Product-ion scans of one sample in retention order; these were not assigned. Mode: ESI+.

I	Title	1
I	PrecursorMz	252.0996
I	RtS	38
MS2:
90.005|5
117.060|5
119.035|13
132.962|6
136.063|100
137.065|10
140.973|5
141.089|5
148.061|6
148.080|5
161.032|7
163.874|5
167.920|6
173.065|5
173.106|5
206.135|5
215.084|5
218.010|5
END

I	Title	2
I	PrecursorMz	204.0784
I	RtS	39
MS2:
92.047|14
103.002|15
106.942|12
119.058|11
123.010|11
127.955|11
132.062|13
133.956|11
143.054|12
145.013|18
145.078|100
147.054|12
161.071|13
162.089|11
163.025|12
164.024|12
178.099|12
184.008|14
END

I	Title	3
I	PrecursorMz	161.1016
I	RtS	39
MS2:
101.015|8
105.064|10
106.975|9
117.058|7
119.035|7
119.057|7
121.007|10
122.986|9
125.065|8
128.059|10
131.057|25
132.067|100
133.082|12
143.054|8
145.079|37
146.084|25
148.073|8
158.992|8
END

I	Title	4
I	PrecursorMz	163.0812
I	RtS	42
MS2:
80.982|2
92.049|11
97.994|2
104.997|2
115.059|2
118.065|4
119.059|12
119.087|3
120.063|4
128.054|2
131.059|5
132.068|6
142.864|2
144.915|2
145.077|100
146.081|11
147.091|3
161.107|6
END

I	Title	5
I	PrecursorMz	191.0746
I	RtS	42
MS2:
104.049|7
119.061|3
131.061|100
132.066|17
132.959|2
133.074|2
142.957|2
145.077|45
146.078|5
150.092|2
159.086|3
173.073|71
174.075|7
END

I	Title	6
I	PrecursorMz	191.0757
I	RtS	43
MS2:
104.049|6
119.059|2
131.061|100
132.065|18
145.077|41
146.080|5
173.072|49
174.076|5
END

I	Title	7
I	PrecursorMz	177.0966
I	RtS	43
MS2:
92.049|3
104.049|4
118.053|2
119.061|7
131.061|38
132.068|31
133.073|4
144.068|5
145.076|9
158.085|4
159.093|100
160.096|14
161.099|2
175.125|6
END

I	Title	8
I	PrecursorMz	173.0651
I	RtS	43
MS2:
57.032|4
85.049|4
88.095|4
98.971|4
100.857|4
104.052|9
119.061|6
130.974|4
131.060|48
132.013|5
132.070|100
132.961|4
133.074|7
137.030|4
145.077|24
159.093|15
170.082|4
173.068|11
END

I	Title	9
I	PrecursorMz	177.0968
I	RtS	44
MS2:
92.048|3
104.050|3
118.051|4
119.060|7
131.061|30
132.068|24
133.072|3
144.069|2
145.077|7
157.078|2
158.085|2
159.093|100
160.096|9
175.126|2
END

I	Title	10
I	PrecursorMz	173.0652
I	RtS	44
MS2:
45.055|4
73.006|4
80.104|4
100.987|4
104.050|4
119.062|12
131.062|35
132.034|4
132.068|100
133.072|7
144.071|4
145.076|22
146.089|4
148.931|4
156.097|4
158.083|6
159.093|17
165.136|4
END

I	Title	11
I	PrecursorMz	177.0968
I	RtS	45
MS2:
92.049|3
104.048|3
118.053|6
119.061|6
131.061|42
132.069|30
133.074|6
143.063|3
145.076|11
146.081|5
157.076|2
158.084|3
159.093|100
160.095|14
175.123|9
END

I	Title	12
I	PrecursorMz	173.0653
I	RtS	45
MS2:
45.936|5
61.938|5
78.042|5
88.954|6
97.988|5
98.061|4
108.973|4
119.061|6
129.046|8
131.060|35
132.068|100
132.961|7
133.079|10
143.064|5
145.077|44
146.086|9
159.092|9
167.969|5
END

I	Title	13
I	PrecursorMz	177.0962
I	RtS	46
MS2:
92.049|8
98.972|12
104.049|3
117.056|4
118.054|5
119.061|16
131.060|57
132.069|60
133.072|10
143.055|5
145.077|81
146.079|10
157.071|5
158.084|7
159.094|100
160.096|9
175.088|22
175.124|23
END

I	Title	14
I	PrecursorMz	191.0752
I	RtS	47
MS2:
72.938|6
104.047|10
106.066|10
119.060|40
125.061|7
130.119|7
131.061|100
132.065|20
132.953|10
134.062|13
145.078|31
146.081|27
149.082|12
173.075|27
173.107|22
174.076|11
174.109|13
189.141|10
END

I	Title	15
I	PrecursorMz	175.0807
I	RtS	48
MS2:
92.048|6
93.903|4
98.011|3
104.046|6
118.057|3
119.061|15
120.063|3
120.912|3
131.061|41
132.069|93
133.070|14
140.980|2
142.950|3
145.076|100
146.081|9
158.081|4
159.091|26
173.121|4
END

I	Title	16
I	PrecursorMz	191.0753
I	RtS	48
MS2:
56.937|9
76.010|7
104.050|24
110.028|8
118.052|8
120.068|7
120.083|7
131.017|8
131.061|100
132.066|27
132.955|11
145.073|22
146.086|10
149.087|11
149.975|7
150.091|18
173.076|28
173.106|21
END

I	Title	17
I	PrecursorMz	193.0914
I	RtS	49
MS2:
104.049|12
104.066|6
105.897|8
108.081|9
109.079|7
112.029|7
120.057|6
130.944|6
131.061|100
132.062|17
134.062|7
135.074|7
148.074|6
150.090|17
151.097|6
173.069|6
173.111|6
191.126|6
END

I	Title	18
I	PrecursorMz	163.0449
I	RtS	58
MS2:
100.917|11
100.979|12
102.997|14
105.054|14
117.045|33
118.045|12
119.059|19
123.085|11
131.062|24
132.067|100
133.069|24
136.079|13
144.975|13
145.037|45
145.074|17
146.040|16
146.088|13
161.106|18
END

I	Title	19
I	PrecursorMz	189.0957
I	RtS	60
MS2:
85.049|11
87.934|10
112.989|12
118.054|11
119.064|26
130.049|11
131.060|100
132.068|78
142.956|17
145.075|60
146.085|25
147.088|14
150.091|15
150.120|10
156.066|29
169.080|25
171.091|25
174.133|12
END

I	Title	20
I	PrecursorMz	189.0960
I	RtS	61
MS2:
77.998|3
95.051|2
104.048|11
105.046|4
119.059|6
131.061|100
132.068|66
133.072|7
143.062|4
145.077|44
146.084|10
147.087|4
150.090|5
156.068|8
159.092|5
169.074|3
171.093|7
172.100|3
END

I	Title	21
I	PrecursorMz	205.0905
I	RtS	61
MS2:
92.056|4
119.067|6
123.076|4
130.072|4
131.060|20
132.068|25
132.098|4
133.078|6
145.008|7
145.078|12
146.062|4
146.079|4
157.938|5
158.087|6
159.092|100
160.095|16
187.088|63
188.086|7
END

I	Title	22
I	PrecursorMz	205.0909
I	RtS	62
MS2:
92.045|3
118.052|3
119.061|5
119.080|3
131.061|29
132.069|35
133.073|6
143.074|2
145.075|5
146.016|2
158.085|3
159.093|100
160.095|13
187.088|36
188.093|7
END

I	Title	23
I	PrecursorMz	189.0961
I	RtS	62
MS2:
115.016|6
117.069|5
119.061|14
124.020|5
124.990|6
126.969|5
131.060|100
132.066|50
132.954|8
133.074|7
145.078|53
146.085|9
156.065|16
157.042|6
159.094|6
167.003|9
171.094|12
173.110|11
END

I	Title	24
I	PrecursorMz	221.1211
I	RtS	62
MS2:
113.022|22
131.061|60
132.069|64
144.066|26
145.077|100
158.078|21
161.072|21
169.078|43
170.087|80
172.099|58
173.106|84
174.076|25
174.109|33
175.087|25
183.092|32
184.091|20
185.109|66
203.120|67
END

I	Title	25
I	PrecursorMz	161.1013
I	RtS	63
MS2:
79.052|7
98.963|8
104.068|9
107.061|12
116.991|9
117.045|8
119.062|9
120.092|10
130.065|9
131.061|26
132.071|100
133.069|11
134.002|8
135.049|7
143.057|12
144.061|11
145.073|33
146.083|33
END

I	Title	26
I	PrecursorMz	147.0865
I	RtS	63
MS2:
92.050|2
104.048|6
119.061|12
131.060|41
132.068|100
133.070|8
END

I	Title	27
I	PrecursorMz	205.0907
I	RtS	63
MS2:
96.997|4
119.061|7
123.013|3
130.062|4
131.061|20
132.067|32
133.075|10
141.027|3
143.070|4
145.079|7
159.026|3
159.092|100
160.090|7
167.003|3
173.106|4
187.033|3
187.088|32
188.094|8
END

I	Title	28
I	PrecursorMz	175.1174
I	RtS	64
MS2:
104.049|2
107.032|2
109.982|2
111.046|2
114.942|2
119.061|7
123.030|2
131.061|26
132.069|100
133.032|3
133.072|9
136.003|2
142.959|2
145.077|18
146.082|5
147.099|2
158.086|2
159.094|6
END

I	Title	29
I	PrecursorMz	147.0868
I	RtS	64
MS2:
92.047|3
104.051|2
119.060|20
131.061|34
132.069|100
133.072|11
141.021|3
END

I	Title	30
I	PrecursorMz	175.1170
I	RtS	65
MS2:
69.881|4
73.920|4
81.994|3
98.974|6
104.046|3
119.058|6
131.060|35
132.069|100
132.943|4
133.075|10
134.087|4
141.172|3
145.077|12
146.078|6
147.086|3
157.076|5
159.035|4
159.097|4
END

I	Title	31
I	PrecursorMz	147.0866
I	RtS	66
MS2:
104.047|3
119.060|11
131.061|42
132.068|100
133.071|11
END

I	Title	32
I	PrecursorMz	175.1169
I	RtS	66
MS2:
98.976|8
100.965|4
104.047|6
114.999|3
118.056|3
119.060|8
119.083|4
131.063|26
132.069|100
133.070|13
134.082|3
145.076|18
146.081|5
147.090|3
158.077|7
159.050|4
159.097|3
173.205|4
END

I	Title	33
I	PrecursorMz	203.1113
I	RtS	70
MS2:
118.063|6
119.052|5
119.067|5
124.020|4
131.068|5
131.073|7
132.068|13
133.076|100
134.076|8
145.079|27
145.107|4
146.078|5
151.057|4
159.091|11
163.015|6
169.019|8
184.132|4
187.084|5
END

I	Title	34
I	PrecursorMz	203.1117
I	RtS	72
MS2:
92.043|4
119.060|12
120.059|4
123.122|4
128.965|3
131.059|9
132.070|18
133.076|100
134.080|16
141.021|4
145.077|17
147.093|7
157.063|3
158.074|5
159.083|7
169.018|5
174.105|8
185.108|4
END

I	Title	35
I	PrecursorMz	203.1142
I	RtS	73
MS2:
92.048|5
106.064|8
116.049|3
118.052|6
119.061|28
131.060|11
132.068|14
133.076|100
134.080|7
145.078|10
146.086|3
147.089|7
148.096|3
158.071|3
159.080|6
160.080|7
174.103|17
175.106|3
END

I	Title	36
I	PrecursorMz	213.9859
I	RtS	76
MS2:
94.972|12
98.980|13
114.947|25
131.979|14
132.960|100
133.967|12
142.953|60
149.958|16
150.972|21
159.092|23
160.097|12
172.992|32
182.994|23
184.993|13
191.970|13
196.104|12
198.022|13
198.966|12
END

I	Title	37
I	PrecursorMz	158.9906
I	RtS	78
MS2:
57.961|15
97.992|12
98.973|21
108.038|16
112.077|12
115.008|16
117.039|16
119.064|16
121.000|23
124.168|13
127.115|12
131.058|32
132.069|100
133.071|11
137.032|13
139.009|19
145.079|14
147.078|21
END

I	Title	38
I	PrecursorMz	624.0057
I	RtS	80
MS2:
290.927|2
331.957|3
393.972|3
413.975|4
455.986|3
457.985|3
475.994|3
477.992|5
540.009|12
541.003|3
558.015|4
622.029|100
END

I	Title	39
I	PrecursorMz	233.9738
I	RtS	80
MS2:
114.948|28
119.059|14
132.070|15
132.959|40
142.954|29
147.059|15
152.987|13
157.076|100
158.086|23
158.941|18
159.091|21
171.092|33
172.983|23
182.989|21
189.103|22
199.085|27
217.099|28
232.156|13
END

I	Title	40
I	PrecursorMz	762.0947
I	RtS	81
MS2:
98.078|3
104.047|3
112.086|16
113.087|3
140.914|3
141.114|100
142.114|11
142.137|4
143.128|3
144.124|3
197.072|4
354.986|3
427.864|4
461.071|4
476.723|3
559.471|4
605.792|3
650.039|3
END

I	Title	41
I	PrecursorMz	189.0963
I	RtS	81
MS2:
63.061|6
92.047|6
101.005|8
107.075|6
111.983|9
113.970|6
114.949|6
131.062|15
132.068|12
133.076|10
143.058|10
145.079|10
149.081|8
150.090|7
150.100|9
159.092|100
160.094|21
171.088|6
END

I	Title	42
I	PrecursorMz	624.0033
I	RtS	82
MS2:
393.970|2
413.981|2
415.979|2
455.984|3
475.996|7
477.992|6
540.006|16
541.019|3
558.015|5
622.029|100
END

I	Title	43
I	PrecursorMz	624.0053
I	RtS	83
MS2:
331.956|4
393.966|4
413.983|4
415.970|3
455.988|4
475.999|3
477.989|5
540.006|15
558.016|9
622.027|100
END

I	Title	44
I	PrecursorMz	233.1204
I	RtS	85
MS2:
98.974|24
108.952|9
111.080|10
119.063|53
120.053|11
131.065|11
132.066|13
132.959|30
142.957|22
150.971|9
159.093|10
171.095|13
171.138|9
172.990|9
173.109|9
189.102|100
190.106|13
191.975|14
END

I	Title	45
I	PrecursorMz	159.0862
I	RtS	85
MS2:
47.906|11
50.954|9
98.970|17
99.982|8
104.049|7
118.051|13
118.989|9
119.062|13
131.062|20
132.068|58
132.979|7
133.070|12
134.963|11
145.075|100
146.084|18
147.085|9
147.880|8
156.848|8
END

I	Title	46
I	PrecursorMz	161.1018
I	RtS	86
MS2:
98.975|4
99.988|3
104.045|3
110.981|3
117.047|4
119.018|5
119.059|11
120.066|4
120.963|3
131.062|17
132.070|15
133.068|7
135.051|4
145.037|3
145.077|100
146.085|33
147.090|7
159.101|3
END

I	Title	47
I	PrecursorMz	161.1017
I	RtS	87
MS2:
62.896|3
92.049|3
98.983|5
110.011|3
117.043|3
119.061|12
120.069|5
131.060|8
132.069|20
133.067|5
136.872|3
138.145|3
142.052|3
145.075|100
146.084|21
146.149|3
147.092|3
159.098|4
END

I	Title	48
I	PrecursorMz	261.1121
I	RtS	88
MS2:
98.974|100
104.987|12
116.985|10
117.000|10
120.026|12
133.082|15
134.959|11
139.998|11
142.975|10
143.073|11
146.086|13
147.087|19
158.997|17
161.108|10
181.052|11
182.959|11
191.969|10
225.093|12
END

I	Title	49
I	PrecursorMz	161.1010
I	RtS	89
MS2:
66.966|5
88.991|6
92.051|5
102.033|5
104.993|6
119.058|18
120.956|5
131.008|5
131.028|6
131.059|17
132.069|46
132.135|8
137.023|8
139.948|6
145.076|100
146.083|62
147.084|10
159.091|6
END

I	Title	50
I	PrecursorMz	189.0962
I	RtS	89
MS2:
73.091|6
92.050|8
115.002|5
115.125|6
119.057|11
130.074|5
131.059|20
132.068|8
132.959|8
133.016|6
133.069|5
143.069|5
149.013|5
149.084|5
149.967|5
159.094|100
160.093|17
177.037|5
END

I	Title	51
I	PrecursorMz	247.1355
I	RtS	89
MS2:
94.061|8
128.045|8
132.071|9
133.078|48
134.080|8
145.079|10
146.080|8
163.019|8
163.036|8
165.008|9
175.100|8
176.950|8
185.107|11
197.116|9
201.951|8
203.121|100
204.125|20
228.068|9
END

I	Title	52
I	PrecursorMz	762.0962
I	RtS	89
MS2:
49.019|3
89.078|3
98.072|3
99.075|3
112.086|10
113.092|6
129.050|3
140.917|3
141.114|100
142.115|17
143.123|5
318.845|3
440.419|3
464.965|4
549.931|3
568.823|3
642.829|3
644.013|3
END

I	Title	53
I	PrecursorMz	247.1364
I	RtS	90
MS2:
114.950|8
131.062|10
132.064|9
133.075|38
134.078|14
135.130|8
137.947|8
139.016|10
145.018|10
145.076|26
146.923|12
159.091|9
185.108|19
198.142|9
203.120|100
204.122|15
213.102|9
245.099|10
END

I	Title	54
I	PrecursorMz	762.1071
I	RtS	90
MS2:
50.895|3
112.085|10
113.092|3
114.105|3
127.917|3
129.895|3
136.955|3
139.018|3
140.063|3
141.115|100
142.117|15
143.063|3
143.124|3
390.866|3
476.783|3
569.710|3
622.031|6
652.850|3
END

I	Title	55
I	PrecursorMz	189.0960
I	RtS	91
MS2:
87.987|10
105.050|7
113.046|7
116.047|9
119.058|12
131.057|16
132.067|16
134.062|16
142.952|16
145.075|8
146.015|13
146.078|9
149.078|7
150.090|10
157.077|8
159.093|100
160.095|35
173.103|7
END

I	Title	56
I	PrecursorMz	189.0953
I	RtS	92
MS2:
85.904|6
88.931|6
106.950|6
108.076|9
111.088|6
118.054|5
130.964|7
131.061|23
132.071|20
135.067|5
142.953|6
143.058|6
145.080|8
146.095|6
150.100|8
154.068|5
159.092|100
160.096|16
END

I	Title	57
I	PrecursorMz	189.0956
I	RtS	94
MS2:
58.959|6
114.948|7
129.043|6
131.060|18
132.964|13
145.079|16
148.097|6
149.969|7
150.088|9
157.075|10
158.084|7
159.092|100
160.095|13
162.112|7
167.982|6
171.089|23
171.110|7
173.114|7
END

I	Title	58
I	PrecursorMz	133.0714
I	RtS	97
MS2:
69.046|32
85.939|31
92.048|98
96.992|27
98.972|30
107.102|25
118.052|79
124.854|26
131.060|100
END

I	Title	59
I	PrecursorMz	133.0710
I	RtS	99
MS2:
53.027|13
91.037|10
92.047|100
93.048|13
93.980|9
103.865|14
103.966|10
104.047|13
104.887|19
106.061|12
117.088|12
117.912|9
118.054|11
123.001|14
131.057|23
END

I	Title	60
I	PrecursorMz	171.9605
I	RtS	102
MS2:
62.002|8
67.015|8
95.077|10
96.998|9
98.975|8
104.045|10
118.039|12
125.061|9
129.064|9
131.059|45
132.068|100
133.970|11
135.943|10
136.927|9
145.075|24
146.088|8
147.947|10
158.082|9
END

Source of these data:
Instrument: impact
Study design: Marine sea surface water and sea spray aerosol samples were collected over a period of weeks in a mesocosm-type study (CAICE). Surface water was extracted on C18 or carbon (CARB) solid-phase filters and compared with aerosol samples by LC-MS.
Method: injection 10 uL
Extract: aerosol headspace collection
Material: sea spray aerosol
Title: CAICE CARB C18 Aerosol Headspace Samples Maxis Impact LCMS Runs
MassIVE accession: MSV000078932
